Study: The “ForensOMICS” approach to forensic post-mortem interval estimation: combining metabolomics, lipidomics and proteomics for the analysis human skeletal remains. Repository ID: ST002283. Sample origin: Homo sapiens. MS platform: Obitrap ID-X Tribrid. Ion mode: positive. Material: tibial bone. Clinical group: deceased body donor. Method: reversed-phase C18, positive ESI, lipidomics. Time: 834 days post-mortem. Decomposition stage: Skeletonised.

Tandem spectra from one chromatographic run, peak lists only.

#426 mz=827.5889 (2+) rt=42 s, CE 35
173.4649(100), 173.4558(58), 923.1776(33), 1609.1018(30), 315.5407(30), 1064.6925(29), 353.2320(28), 172.8972(28), 292.7885(28), 548.5442(28), 319.4335(28), 352.8867(27), 238.0449(26), 294.1319(24), 211.3613(21), 142.3831(20).

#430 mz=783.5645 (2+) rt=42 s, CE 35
173.4589(100), 1522.0511(9), 1348.4476(8), 1328.5240(8), 634.6103(8), 133.0858(7), 178.9475(7), 155.6139(6).

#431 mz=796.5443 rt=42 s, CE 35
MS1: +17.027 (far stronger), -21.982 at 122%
796.5436(100), 227.2007(32), 786.6804(28), 374.4380(23), 251.1991(21), 123.0302(20), 194.8785(20), 209.9550(19), 181.8591(18), 123.1661(17), 131.9817(16), 89.0595(16), 92.0144(12), 92.8926(10).

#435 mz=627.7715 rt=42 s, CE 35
89.0595(100), 133.0858(86), 177.1119(68), 124.0805(48), 415.2553(46), 379.1245(38), 537.2026(35), 434.1009(34), 200.1363(33), 94.9815(31), 108.9208(30), 98.8923(28).

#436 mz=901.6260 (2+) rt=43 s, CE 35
173.4601(100), 603.5339(22), 1475.8817(9), 641.2004(9), 616.1113(9), 487.5246(9), 1069.5817(8), 250.4569(8), 299.1559(8), 626.7228(8), 188.1211(7), 213.7334(7), 145.9169(7), 150.5783(7), 177.3046(6), 168.9837(6), 156.5444(6).

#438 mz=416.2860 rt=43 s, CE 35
133.0860(100), 197.9366(86), 371.2283(84), 271.0465(78).

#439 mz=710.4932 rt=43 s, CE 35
89.0602(100), 133.0867(34), 153.9941(29), 271.1802(25), 291.8436(25), 528.5399(24), 98.0624(24), 485.4296(24), 108.9787(22).

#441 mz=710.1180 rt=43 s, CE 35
89.0602(100), 133.0866(74), 533.2493(42), 364.7455(37), 87.0441(37), 89.0339(36), 267.0283(35), 368.4091(34), 192.9390(34), 542.8275(32), 212.1422(31), 502.3063(29).

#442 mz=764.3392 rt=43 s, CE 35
353.0009(100), 504.8160(100), 296.7497(97), 158.0106(77), 177.9505(76), 341.0539(75), 127.9693(73), 156.8893(73), 191.2006(72), 195.8509(69), 209.2380(67), 89.0594(53), 115.9193(49).

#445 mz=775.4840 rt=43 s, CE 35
523.1716(100), 578.0539(85), 324.7490(75), 275.7288(74), 333.3819(73), 113.8518(64), 133.0855(61), 89.0596(57), 104.0973(50).

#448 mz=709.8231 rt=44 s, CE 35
133.0867(100), 89.0602(89), 496.2743(78), 495.2686(62), 664.4595(60), 406.3939(34), 552.3345(29), 244.8109(24).

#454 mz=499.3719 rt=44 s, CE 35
164.9201(100), 89.0597(84), 362.8655(77), 138.0311(51), 105.0699(51), 160.1466(45), 154.0647(44), 217.8907(44), 183.0979(42).

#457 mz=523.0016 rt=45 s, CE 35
89.0597(100), 119.9207(65), 307.3533(57), 172.9213(57), 145.9238(55), 130.9147(54), 132.8765(54), 72.0723(53), 279.3486(52).

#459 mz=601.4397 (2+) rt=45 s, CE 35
133.0857(100), 173.4570(99), 173.4663(38), 416.2568(28), 715.4647(27), 177.1126(27), 221.1383(26), 441.0386(26), 293.5887(24), 221.7224(24), 212.1680(23), 323.3460(22), 169.7845(19), 126.4396(18), 112.1837(17), 114.4615(16), 122.2850(16), 131.4210(15).

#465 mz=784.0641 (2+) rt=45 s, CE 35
173.4656(100), 173.4558(96), 1522.0715(27), 133.0858(22), 288.8057(18), 489.8230(17), 770.3226(17), 831.4558(16), 198.4827(15).

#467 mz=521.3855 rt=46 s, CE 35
89.0596(100), 479.8435(63), 497.3814(52), 272.8933(52), 94.9492(47), 134.9647(44), 71.0986(40).

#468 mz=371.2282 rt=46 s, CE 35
111.0439(100), 268.2630(74), 107.8696(70), 147.0649(61), 168.1363(59), 73.9356(58), 129.0545(58), 83.0493(56), 330.2089(56), 328.6858(55), 87.1092(51), 80.9885(50), 97.1297(49).

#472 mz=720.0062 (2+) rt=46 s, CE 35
173.4606(100), 353.7957(7), 200.0764(7), 219.3936(7), 665.1061(7), 134.3353(6).

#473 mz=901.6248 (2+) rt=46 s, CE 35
173.4572(100), 173.4666(45), 603.5307(32), 1728.7266(14), 711.6228(14), 687.3688(13), 642.6606(13), 756.8680(13), 667.1337(13), 182.0615(12), 327.2397(12), 220.7715(11), 174.6421(11), 273.6719(11), 203.3971(11), 246.7348(11), 229.0127(10), 223.0947(10).

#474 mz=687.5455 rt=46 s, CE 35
89.0595(100), 687.5434(84), 133.0855(60), 426.2821(50), 428.4456(48), 373.0911(45).

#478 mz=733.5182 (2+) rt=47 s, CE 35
173.4648(100), 173.4554(62), 307.4656(14), 133.0858(14), 1266.9076(14), 519.7340(14), 143.7118(13), 279.3692(12), 565.0634(12), 690.2428(12), 506.7640(12), 338.0568(12), 192.4491(11), 212.9984(11), 238.2840(10), 154.1177(10), 187.1181(10), 148.6077(10).

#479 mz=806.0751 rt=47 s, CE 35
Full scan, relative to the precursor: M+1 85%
133.0853(100), 89.0595(79), 323.2695(68), 653.0099(67), 518.8987(64), 316.0588(63), 296.9681(56), 174.1678(55), 268.0719(54), 138.0265(45), 110.8579(40), 102.9015(37).

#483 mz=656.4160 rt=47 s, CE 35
89.0596(100), 133.0861(51), 87.0439(43), 179.1834(38), 384.0040(34), 221.1388(34), 177.1116(32), 535.6948(31), 541.8605(30), 83.0504(29).

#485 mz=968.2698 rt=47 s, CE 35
133.0858(100), 764.7872(66), 821.4807(60), 428.3277(57), 290.0349(53), 186.8544(53), 168.1881(45), 134.9165(40), 110.9696(36).

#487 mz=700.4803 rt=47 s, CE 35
89.0602(100), 133.0866(80), 683.5312(46), 192.1378(33), 101.0274(30), 313.3115(30), 89.0574(30), 168.9709(29).

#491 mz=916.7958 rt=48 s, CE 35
589.4808(100), 617.5111(89), 382.2524(48), 679.9055(48), 360.3104(46), 328.7270(42), 243.9251(38), 97.9424(27), 114.1295(25), 104.1130(23), 110.0690(23), 99.9016(21).

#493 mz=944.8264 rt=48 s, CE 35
691.2171(100), 384.7925(79), 703.9673(77), 723.0560(72), 749.4133(69), 201.9087(56), 129.9805(55), 114.1142(47), 125.9321(45).

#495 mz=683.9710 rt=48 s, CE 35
89.0596(100), 133.0860(53), 407.8471(50), 251.7345(45), 107.0412(45), 667.5321(44), 139.8223(43), 296.8781(43), 595.2998(41), 132.1120(39).

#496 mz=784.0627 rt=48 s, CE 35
133.0857(100), 89.0595(84), 514.4454(58), 541.6717(57), 273.7743(55), 316.2788(53), 401.6715(52), 359.8110(51), 158.9444(49), 147.1148(43), 140.0951(42), 100.0286(29).

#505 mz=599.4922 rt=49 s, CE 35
89.0595(100), 599.4965(55), 133.0859(46), 241.2169(44), 537.7330(43), 356.7059(42), 105.0561(42), 292.8881(41), 425.0257(39).

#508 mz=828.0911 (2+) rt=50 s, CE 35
173.4594(100), 764.1829(9), 1147.8840(8), 737.3049(8), 627.5280(8), 385.7447(7), 349.6940(7), 373.7078(7), 335.8322(7), 384.4955(6), 168.8473(6), 357.3108(6), 328.4598(6), 206.0653(5), 213.6525(5), 141.3487(5).

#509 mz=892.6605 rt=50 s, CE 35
477.5290(100), 365.9858(95), 479.1933(93), 247.1968(91), 635.3069(90), 211.8584(90), 190.9382(88), 133.0858(83), 237.0193(78), 121.8934(77), 172.0617(71), 124.8719(70), 153.0480(61), 117.9207(52), 105.0692(48).

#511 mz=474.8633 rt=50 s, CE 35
293.8175(100), 229.0753(98), 215.1694(84), 83.9300(84), 116.8692(83), 106.9617(83), 256.2120(83).

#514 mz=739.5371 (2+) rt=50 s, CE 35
173.4643(100), 173.4550(41), 133.0859(16), 1099.3884(12), 684.1419(12), 227.7757(11), 1194.4104(11), 192.2660(11), 326.3701(10), 132.0696(10), 182.6895(9), 367.6165(9), 156.2044(9), 140.0384(9), 189.5774(9), 190.3473(9), 144.5855(8), 128.1665(7).

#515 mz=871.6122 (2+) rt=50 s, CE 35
173.4579(100), 173.4673(27), 615.5001(15), 589.4813(14), 1730.8800(11), 524.8230(11), 941.0124(11), 277.8871(10), 243.1517(10), 186.2132(10), 301.6075(10), 171.2824(9), 191.7991(8), 144.0453(8), 185.8499(8), 165.1846(8).

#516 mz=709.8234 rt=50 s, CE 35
664.4625(100), 496.2744(92), 89.0601(66), 608.4007(60), 552.3341(46), 495.2710(39), 133.0865(38), 439.2077(29), 440.2116(29), 607.3926(26), 531.6839(22), 201.9996(20), 132.8510(19), 124.8489(19), 131.0151(18).

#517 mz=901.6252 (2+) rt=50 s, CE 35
603.5344(100), 173.4639(23), 147.3605(15), 629.4753(11), 604.5394(10), 173.4550(8), 147.3508(7), 603.4602(7), 605.5428(6), 1593.5908(6), 371.1428(5), 601.5168(5), 147.3415(5), 1340.7461(5), 500.8480(5), 147.3798(5), 773.3422(5), 147.3712(4).

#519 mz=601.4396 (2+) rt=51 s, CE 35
173.4658(100), 173.4561(98), 133.0859(76), 417.2594(30), 894.6345(23), 222.1405(22), 221.1388(22), 904.3717(22), 545.9910(22), 444.0254(22), 735.3174(22), 311.1966(21), 416.2594(21), 310.0826(20), 238.2395(20), 299.1121(19), 262.9231(19), 151.1585(18).

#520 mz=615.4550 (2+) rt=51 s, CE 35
173.4574(100), 173.4668(33), 133.0857(21), 454.2280(14), 296.6331(13), 755.1926(13), 436.1562(13), 360.2047(12), 218.4821(12), 218.8469(11), 143.5089(11), 163.0760(11), 165.0259(10), 176.6863(10), 198.4874(10), 127.7613(10), 132.1945(10), 143.1337(9).

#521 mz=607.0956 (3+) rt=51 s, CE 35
173.4607(100), 1169.8447(13), 1717.5424(13), 1410.6558(12), 1753.5714(12), 356.4397(11), 459.2182(11), 1109.6776(11), 1645.6482(11), 591.3602(11), 148.4364(10), 441.4856(9), 283.1518(9), 274.5925(9), 220.1214(9), 177.1120(8).

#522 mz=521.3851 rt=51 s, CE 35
89.0596(100), 347.1862(51), 161.0378(48), 399.7002(47), 334.0627(46), 492.8936(46), 99.1305(45), 378.1320(44), 104.1445(43), 354.2388(42), 267.9140(42), 94.0205(41).

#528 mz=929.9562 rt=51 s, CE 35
680.7431(100), 294.8021(99), 589.3964(96), 403.4286(86), 297.8033(83), 508.6510(80), 270.9433(75), 161.8907(70), 99.9533(67), 135.9600(55), 101.0335(43).

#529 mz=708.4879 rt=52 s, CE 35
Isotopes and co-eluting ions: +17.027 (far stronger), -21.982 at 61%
708.4984(100), 495.2701(87), 663.4589(68), 607.3964(55), 439.2073(48), 383.1430(39), 89.0601(35), 551.3295(27), 133.0865(20), 227.2025(19), 233.1904(19), 128.1503(16), 326.2441(15), 410.4036(15).

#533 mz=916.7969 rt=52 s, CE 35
911.7563(100), 848.1658(88), 396.2328(87), 180.2238(77), 125.9587(69), 156.1843(67), 150.9367(67), 184.1550(64), 162.8705(62), 132.9270(61), 120.9272(54), 119.0233(51), 101.9489(42), 96.1035(37).

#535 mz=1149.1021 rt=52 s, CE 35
379.0766(100), 345.4122(94), 240.1508(88), 186.1334(85), 509.5877(83), 270.9550(79), 241.2153(73), 134.8533(65), 110.8731(48).

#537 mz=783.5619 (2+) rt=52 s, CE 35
173.4639(100), 173.4547(21), 1144.5312(20), 449.4858(19), 330.7352(18), 242.6431(18), 133.0857(18), 290.3307(18), 1331.7794(17), 425.5002(16), 544.8999(16), 241.5053(16), 375.2159(15), 228.1978(14), 251.2991(14), 151.1181(12), 142.3921(11).

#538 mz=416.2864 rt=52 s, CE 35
253.1307(100), 390.3119(99), 172.1915(92), 164.9203(88).

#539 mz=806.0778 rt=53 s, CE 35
547.7700(100), 515.6115(92), 225.9425(86), 540.7023(86), 447.3763(82), 268.8914(76), 133.0860(75), 177.1108(75), 303.8719(74), 118.9178(66), 136.9009(62), 89.0594(56), 97.9592(40).

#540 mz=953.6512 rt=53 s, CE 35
431.8411(100), 238.7650(88), 864.7115(87), 266.8433(83), 313.9830(83), 561.7566(83), 282.0009(76), 229.9704(69), 133.0862(60), 123.1367(56), 108.9660(50), 114.8622(46), 101.1065(40).

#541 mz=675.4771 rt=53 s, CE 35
89.0596(100), 133.0857(89), 641.8678(48), 365.3931(44), 380.6861(43), 99.9564(43), 647.2161(42), 105.1073(40), 293.9500(40), 158.8912(38).

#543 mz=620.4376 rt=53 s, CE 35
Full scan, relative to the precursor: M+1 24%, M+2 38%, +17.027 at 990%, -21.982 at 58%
620.4418(100), 133.0858(66), 603.4106(62), 277.2156(48), 89.0595(45), 87.0441(23), 457.1133(21), 121.0408(19), 494.7726(18), 98.0839(18), 204.1952(17).

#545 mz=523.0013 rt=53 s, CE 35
89.0596(100), 408.3568(91), 395.3893(80), 388.2460(78), 328.3764(76), 345.6606(76).

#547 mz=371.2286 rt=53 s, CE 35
129.0543(100), 268.2628(83), 305.7316(58), 154.8550(53), 238.2545(53), 111.9603(48).

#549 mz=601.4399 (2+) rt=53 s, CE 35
173.4624(100), 133.0855(34), 177.1118(23), 742.7984(23), 173.4535(17), 417.2596(15), 794.7225(11), 585.4452(10), 309.8699(10), 854.9272(10), 416.2575(9), 454.4310(9), 347.1979(9), 195.7689(9), 262.9236(8), 194.9329(8), 253.1702(8), 264.2350(8).

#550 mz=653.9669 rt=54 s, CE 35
89.0595(100), 360.6824(97), 528.9430(97), 289.0989(93), 133.0861(88), 114.8897(81), 137.9312(78), 154.9215(78), 136.0527(74), 400.4702(71), 158.0365(70).

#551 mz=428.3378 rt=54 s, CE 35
89.0595(100), 103.0388(97), 400.4094(84), 283.7043(81), 164.9207(81), 416.9253(75), 381.9693(69), 122.9989(66).

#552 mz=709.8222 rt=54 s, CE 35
89.0601(100), 133.0868(86), 496.2729(53), 664.4645(52), 87.0444(51), 635.3583(44), 495.2660(42), 497.1297(38), 389.9471(37), 299.7605(34), 140.1393(34), 447.4972(33), 141.1074(32), 192.8478(32), 91.9877(30).

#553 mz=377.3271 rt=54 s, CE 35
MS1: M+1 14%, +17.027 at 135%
173.4617(100), 147.3607(52), 164.9206(20), 147.3318(19), 147.3713(18), 147.3519(17), 99.4995(16), 126.6859(15), 105.1760(14), 328.0732(13), 68.5053(13), 86.6385(12), 74.1654(12), 147.3807(12), 147.3395(11), 82.8193(11), 91.8822(11).

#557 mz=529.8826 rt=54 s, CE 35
89.0594(100), 133.0856(64), 305.7357(56), 85.1162(49), 430.1305(47), 515.2363(46), 253.7396(46), 133.8219(44), 177.9771(44), 159.9882(44), 369.0585(44).

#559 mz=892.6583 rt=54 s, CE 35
504.3987(100), 475.2899(100), 204.0599(85), 180.1148(79), 132.9018(70).

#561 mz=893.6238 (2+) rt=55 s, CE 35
173.4597(100), 1590.5601(9), 280.8096(8), 625.3773(8), 353.5762(8), 1020.5352(7), 519.3971(7), 193.7926(7), 257.2610(7), 252.7426(7), 194.6933(6), 263.8112(6), 279.9509(6), 167.5202(6), 156.1657(5).

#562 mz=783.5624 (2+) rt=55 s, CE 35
173.4606(100), 1263.1356(8), 258.5129(8), 133.2279(8), 561.0431(7), 191.0681(7), 1364.7573(7), 373.5945(7), 493.7400(7), 260.7417(7), 378.8638(7), 223.9957(7), 268.0061(7), 194.7566(7), 492.8403(6), 179.0951(6), 150.7867(6), 142.4562(6).

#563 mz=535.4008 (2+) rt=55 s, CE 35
173.4568(100), 173.4663(59), 133.0857(52), 877.6675(16), 406.2497(12), 221.1381(11), 712.4570(11), 641.4276(11), 177.1119(10), 382.2193(10), 199.6273(9), 146.8033(8), 117.4725(8), 124.6855(7), 126.3373(7), 134.9639(7), 107.6248(6).

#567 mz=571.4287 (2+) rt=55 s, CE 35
173.4629(100), 133.0856(41), 177.1120(25), 368.8233(21), 555.4371(21), 573.3638(17), 372.2325(14), 173.4535(14), 583.7977(11), 221.1380(10), 338.1504(10), 826.1287(9), 1035.8149(9), 251.8406(9), 268.1635(9), 357.7829(9), 134.0889(9), 181.1178(9).

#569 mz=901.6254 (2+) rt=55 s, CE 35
173.4653(100), 173.4558(94), 603.5326(52), 1775.7780(20), 716.5839(20), 1498.4312(19), 1140.3815(19), 267.8994(18), 924.8169(18), 247.4765(17), 156.5615(17), 1288.1381(17), 458.6797(17), 154.4584(16), 235.2220(16), 160.0040(14), 170.1890(14), 173.8446(14).

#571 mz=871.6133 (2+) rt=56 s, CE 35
173.4611(100), 147.3595(39), 147.3694(18), 147.3502(16), 703.3377(16), 1514.8073(16), 1024.7657(16), 356.1815(15), 1628.9572(15), 690.6904(15), 147.3410(14), 174.2257(14), 254.0874(13), 284.1494(13), 231.0943(13), 260.3857(12), 258.1239(12), 206.6510(12).

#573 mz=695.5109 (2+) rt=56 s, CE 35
173.4561(100), 173.4658(84), 1344.9559(47), 1345.9622(37), 133.0859(32), 895.6205(25), 514.5023(23), 480.9526(22), 184.5342(21), 242.9446(19), 177.1125(19), 249.8264(18), 261.5540(18), 247.2344(18), 193.4541(17), 145.4312(16), 208.4455(16), 137.6559(16).

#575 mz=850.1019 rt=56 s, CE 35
774.0698(100), 782.9765(98), 133.0857(90), 229.1998(85), 703.2468(79), 206.8438(77), 126.9416(48), 89.0593(48), 95.9349(47), 119.8552(45), 93.0381(41).

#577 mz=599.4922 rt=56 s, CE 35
89.0595(100), 133.0856(92), 599.4958(73), 103.0910(42), 529.9056(41), 77.0170(33).

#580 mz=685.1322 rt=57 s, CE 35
89.0595(100), 133.0860(80), 114.8677(48), 109.1459(48), 92.0408(47), 324.2940(47), 169.1917(46), 454.8891(45), 646.2427(44), 489.2055(43), 419.9916(43), 214.8232(43), 398.1057(41).

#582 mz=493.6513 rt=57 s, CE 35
89.0596(100), 133.0859(93), 92.9801(51), 214.1654(50), 364.3918(49), 96.0718(49), 128.1681(48), 165.0284(47), 112.9285(47), 400.4257(47), 473.3392(47).

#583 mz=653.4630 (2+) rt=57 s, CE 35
173.4567(100), 173.4661(81), 147.3623(69), 147.3524(51), 147.3426(34), 147.3328(34), 182.2648(29), 882.1007(29), 147.3713(29), 147.3900(25), 236.2572(24), 413.4067(24), 133.0855(22), 211.7693(22), 179.2698(20), 147.3817(20), 131.9519(20), 140.9295(19).

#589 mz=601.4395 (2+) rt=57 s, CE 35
173.4610(100), 147.3615(44), 133.0857(41), 177.1120(29), 147.3516(23), 147.3711(21), 147.3316(16), 147.3418(14), 352.0151(14), 224.0427(13), 265.4918(13), 303.3100(13), 174.4831(12), 145.6624(12), 226.6336(12), 164.0708(12), 170.7212(12), 147.3893(11).

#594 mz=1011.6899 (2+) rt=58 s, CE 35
173.4651(100), 173.4556(76), 1920.0623(28), 1378.6299(19), 496.6043(17), 1336.3300(16), 451.5556(16), 386.5855(15), 485.7922(15), 180.1402(12), 225.2044(12), 160.7390(12), 199.1841(12).
